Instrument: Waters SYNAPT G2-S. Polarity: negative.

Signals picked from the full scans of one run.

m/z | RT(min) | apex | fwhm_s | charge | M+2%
134.047 | 0.60 | 5.8e3 | 14 | - | -
196.027 | 0.60 | 3.8e3 | 14 | 1 | -
187.042 | 0.60 | 2.7e3 | 17 | - | -
128.035 | 0.60 | 1.6e3 | 17 | - | -
137.035 | 0.60 | 1.5e3 | 14 | - | -
168.030 | 0.65 | 3.9e3 | 12 | - | -
89.024 | 0.65 | 2.5e3 | 12 | - | -
224.999 | 0.65 | 1.2e3 | 12 | - | -
187.098 | 0.65 | 9.6e2 | 20 | - | -
121.029 | 0.65 | 8.5e2 | 12 | - | -
476.949 | 0.65 | 6.9e2 | 12 | - | -
494.959 | 0.65 | 6.8e2 | 9 | - | -
138.020 | 0.70 | 3.2e3 | 9 | - | -
221.083 | 0.70 | 1.1e3 | 15 | - | -
329.235 | 0.70 | 9.5e2 | 20 | - | -
367.231 | 0.70 | 8.8e2 | 15 | - | -
501.319 | 0.75 | 3.8e3 | 12 | - | -
499.307 | 0.75 | 3.1e3 | 9 | - | -
297.153 | 0.75 | 3.1e3 | 15 | 1 | -
193.087 | 0.75 | 1.5e3 | 12 | - | -
262.075 | 0.75 | 1.2e3 | 12 | - | -
431.141 | 0.75 | 1.1e3 | 12 | - | -
432.190 | 0.81 | 1.6e3 | 20 | 1 | -
195.139 | 0.81 | 8.6e2 | 15 | - | -
341.205 | 0.81 | 8.2e2 | 52 | - | -
421.228 | 0.86 | 8.0e4 | 9 | - | -
279.164 | 0.86 | 8.0e2 | 26 | - | -
277.182 | 0.91 | 1.4e3 | 20 | - | -
397.227 | 0.91 | 1.2e3 | 14 | - | -
233.155 | 0.96 | 2.0e3 | 14 | - | -
221.155 | 1.04 | 7.4e2 | 14 | - | -
297.244 | 1.09 | 1.5e3 | 17 | 1 | -
307.195 | 1.09 | 9.4e2 | 26 | - | -
250.145 | 1.14 | 1.7e3 | 12 | - | -
502.296 | 1.19 | 2.0e3 | 20 | - | -
473.284 | 1.19 | 1.4e3 | 9 | - | -
540.333 | 1.24 | 1.2e5 | 9 | 1 | 4
637.309 | 1.24 | 2.2e3 | 12 | - | -
480.311 | 1.29 | 6.7e4 | 9 | 1 | -
566.348 | 1.29 | 1.6e4 | 12 | - | -
